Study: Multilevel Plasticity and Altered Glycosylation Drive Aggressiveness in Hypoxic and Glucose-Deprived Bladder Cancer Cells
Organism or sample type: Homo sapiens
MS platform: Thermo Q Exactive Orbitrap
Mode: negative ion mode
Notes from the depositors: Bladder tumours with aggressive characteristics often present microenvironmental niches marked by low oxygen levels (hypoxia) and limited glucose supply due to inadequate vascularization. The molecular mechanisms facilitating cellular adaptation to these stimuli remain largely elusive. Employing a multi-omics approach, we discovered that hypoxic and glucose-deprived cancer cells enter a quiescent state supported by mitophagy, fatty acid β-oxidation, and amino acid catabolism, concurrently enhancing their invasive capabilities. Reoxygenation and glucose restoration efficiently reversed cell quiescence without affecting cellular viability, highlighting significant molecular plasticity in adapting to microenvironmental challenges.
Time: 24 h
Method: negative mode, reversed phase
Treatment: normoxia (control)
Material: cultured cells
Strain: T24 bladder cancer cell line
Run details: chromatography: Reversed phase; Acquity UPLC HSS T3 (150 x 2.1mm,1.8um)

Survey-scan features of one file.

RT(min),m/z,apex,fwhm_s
6.96,214.891,8.8e4,34
6.96,149.887,7.8e4,153
6.96,292.898,7.7e4,13
6.96,526.317,7.1e4,9
6.96,174.894,6.2e4,37
6.96,360.971,6.1e4,23
6.96,92.919,6.1e4,12
6.96,478.295,5.4e4,5
6.96,230.140,5.2e4,13
6.99,389.893,8.2e4,113
6.99,300.832,6.1e4,29
6.99,214.861,6.0e4,28
6.99,353.896,5.4e4,8
6.99,138.929,4.6e4,13
7.01,167.937,5.2e4,16
7.03,189.865,1.3e5,66
7.03,176.826,8.4e4,118
7.03,387.878,6.7e4,75
7.03,215.869,6.3e4,40
7.03,199.134,5.5e4,13
7.03,161.948,5.5e4,29
7.03,378.846,5.3e4,18
7.05,208.098,6.2e5,8
7.05,214.876,1.9e5,36
7.05,246.887,1.2e5,176
7.05,174.964,1.1e5,67
7.05,305.919,9.4e4,144
7.05,227.166,7.1e4,16
7.05,159.066,6.6e4,38
7.05,211.947,6.2e4,55
7.05,186.873,5.6e4,22
7.05,187.847,5.6e4,5
7.05,329.846,5.3e4,33
7.05,502.860,4.8e4,21
7.05,210.992,4.5e4,13
7.07,418.896,9.0e4,86
7.07,208.872,8.2e4,123
7.07,226.909,5.4e4,12
7.07,451.863,5.4e4,18
7.07,157.863,5.1e4,24
